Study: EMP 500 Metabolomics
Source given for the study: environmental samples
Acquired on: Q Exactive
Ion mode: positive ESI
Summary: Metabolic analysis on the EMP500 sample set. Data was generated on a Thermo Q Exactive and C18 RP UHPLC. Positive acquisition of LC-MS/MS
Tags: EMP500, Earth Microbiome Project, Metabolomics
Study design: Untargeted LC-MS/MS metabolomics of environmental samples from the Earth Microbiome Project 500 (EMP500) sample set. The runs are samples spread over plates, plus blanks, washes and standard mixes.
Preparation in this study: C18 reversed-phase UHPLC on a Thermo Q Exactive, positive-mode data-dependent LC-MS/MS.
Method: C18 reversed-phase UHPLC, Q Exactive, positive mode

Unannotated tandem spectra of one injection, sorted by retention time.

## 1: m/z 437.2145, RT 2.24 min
peak_mz	Height
57.0340	6
67.0546	5
69.0701	4
70.0654	12
72.0810	6
79.0543	5
81.0337	7
81.0699	6
84.0809	9
86.0964	11
91.0542	5
93.0697	5
95.0490	6
97.0646	5
105.0698	7
107.0490	6
109.0647	9
110.0714	6
116.0705	4
118.0862	5
120.0808	6
121.0648	6
129.0549	4
130.0497	6
135.0804	5
137.0460	6
147.0804	6
437.2155	100

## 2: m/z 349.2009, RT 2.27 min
peak_mz	Height
57.0339	45
67.0545	51
79.0544	75
81.0700	80
91.0542	68
93.0699	92
95.0491	50
95.0855	54
97.0648	46
105.0698	60
107.0491	67
107.0855	43
109.0648	100
113.0596	43
117.0698	54
119.0855	56
121.0648	86
131.0855	53
133.0647	39
133.1011	38
135.0805	44
137.0457	40
137.0961	44
145.1012	39
147.0804	54
149.0963	49
313.1791	47
331.1903	42

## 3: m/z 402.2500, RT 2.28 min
peak_mz	Height
57.0340	50
67.0545	74
69.0702	67
79.0544	75
81.0337	79
81.0700	77
83.0492	49
86.0966	73
91.0542	77
93.0699	91
95.0492	76
95.0856	58
97.0648	79
105.0699	89
107.0491	72
107.0855	66
109.0648	100
117.0698	58
119.0854	61
121.0648	68
123.0803	48
131.0855	87
135.0804	67
137.0603	51
147.0805	63
149.0961	86
161.0962	50
177.0909	50

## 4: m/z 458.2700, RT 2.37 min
peak_mz	Height
57.0339	47
67.0546	48
70.0654	62
79.0544	71
81.0336	71
81.0699	69
84.0808	52
86.0964	100
91.0542	60
93.0700	64
95.0491	66
95.0854	48
97.0648	55
105.0699	71
107.0490	67
109.0648	87
118.0863	83
119.0852	50
121.0647	60
123.0805	49
131.0855	60
135.0804	51
137.0459	73
137.0597	46
147.0802	48
149.0962	64
159.0804	46
184.0736	48

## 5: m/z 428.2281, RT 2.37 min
peak_mz	Height
57.0339	13
67.0545	14
70.0654	17
79.0544	20
81.0337	14
81.0700	28
86.0965	20
89.0597	26
91.0543	14
93.0699	17
95.0491	15
95.0855	13
97.0647	16
105.0698	17
107.0491	19
109.0648	27
117.0697	14
118.0862	33
119.0854	14
121.0647	18
130.0498	30
131.0855	20
133.0647	12
133.0859	12
135.0803	17
147.0805	14
159.0804	13
428.2275	100

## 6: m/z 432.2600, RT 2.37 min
peak_mz	Height
57.0339	52
67.0546	50
69.0702	45
79.0544	75
81.0337	55
81.0700	70
86.0964	54
91.0542	70
93.0699	63
95.0491	53
95.0856	52
97.0648	49
105.0699	57
107.0491	76
109.0648	100
117.0698	46
118.0862	45
119.0854	49
121.0647	56
123.0803	44
131.0855	57
135.0805	49
137.0458	86
137.0597	53
147.0805	46
151.0753	43
161.0961	47
194.1173	45

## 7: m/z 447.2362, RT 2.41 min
peak_mz	Height
57.0340	58
67.0545	54
70.0654	48
79.0544	68
81.0336	57
81.0699	67
86.0965	54
91.0542	68
93.0698	61
95.0492	62
95.0855	39
97.0647	40
105.0700	56
107.0491	81
109.0648	95
117.0698	50
118.0862	100
121.0648	57
129.0548	47
131.0855	63
133.0648	46
135.0804	54
137.0458	48
137.0597	49
143.0855	41
147.0804	48
159.0806	40
161.0958	43

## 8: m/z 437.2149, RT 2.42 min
peak_mz	Height
57.0339	8
67.0546	6
70.0654	7
79.0544	9
81.0336	7
81.0700	12
86.0964	6
91.0541	7
93.0699	9
95.0492	8
95.0854	6
97.0649	7
105.0700	7
107.0492	11
109.0648	12
117.0698	6
121.0648	7
123.0804	6
129.0548	6
131.0854	7
135.0805	7
137.0457	8
147.0804	7
159.0804	6
163.0753	6
313.1234	6
419.2054	6
437.2151	100

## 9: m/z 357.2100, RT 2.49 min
peak_mz	Height
57.0339	46
67.0546	62
69.0702	45
79.0544	82
81.0337	46
81.0700	94
83.0492	50
86.0965	71
91.0542	76
93.0699	82
95.0491	62
95.0855	62
105.0698	73
107.0491	72
107.0855	51
109.0647	100
117.0697	57
119.0855	71
121.0647	63
129.0698	50
131.0855	71
135.0802	59
143.0856	46
145.1013	50
147.0804	52
169.1009	50
339.1954	44
357.2109	58

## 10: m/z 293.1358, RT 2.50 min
peak_mz	Height
57.0340	5
67.0545	8
69.0702	6
79.0545	10
81.0338	6
81.0700	11
91.0542	9
93.0699	11
95.0491	6
105.0699	9
107.0491	7
107.0855	6
109.0649	12
117.0700	9
119.0856	8
121.0650	6
131.0855	10
133.0646	5
135.0805	6
145.1012	6
147.0805	6
149.0960	5
157.1009	6
159.0803	8
173.0957	7
183.1168	6
201.1270	6
293.1350	100

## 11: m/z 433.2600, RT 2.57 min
peak_mz	Height
57.0339	59
67.0546	72
79.0544	95
81.0336	49
81.0700	97
91.0542	90
93.0699	100
95.0491	55
95.0855	79
105.0699	68
107.0490	59
107.0854	55
109.0648	80
117.0698	70
119.0855	84
129.0698	67
131.0855	87
133.0647	50
133.1011	60
135.0803	56
137.0458	45
137.0596	46
143.0855	48
145.1012	53
147.0803	49
149.0961	54
157.1012	57
161.0961	52

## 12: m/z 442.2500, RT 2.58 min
peak_mz	Height
57.0339	43
67.0546	57
69.0702	42
71.0494	44
79.0544	74
81.0336	71
81.0700	78
91.0542	71
93.0699	81
95.0491	55
95.0856	43
97.0648	60
105.0699	59
107.0491	68
107.0855	67
109.0648	94
117.0698	60
118.0862	100
119.0853	55
121.0647	60
129.0698	46
130.0500	46
131.0855	56
133.0649	43
135.0803	61
137.0594	48
147.0805	46
149.0961	42
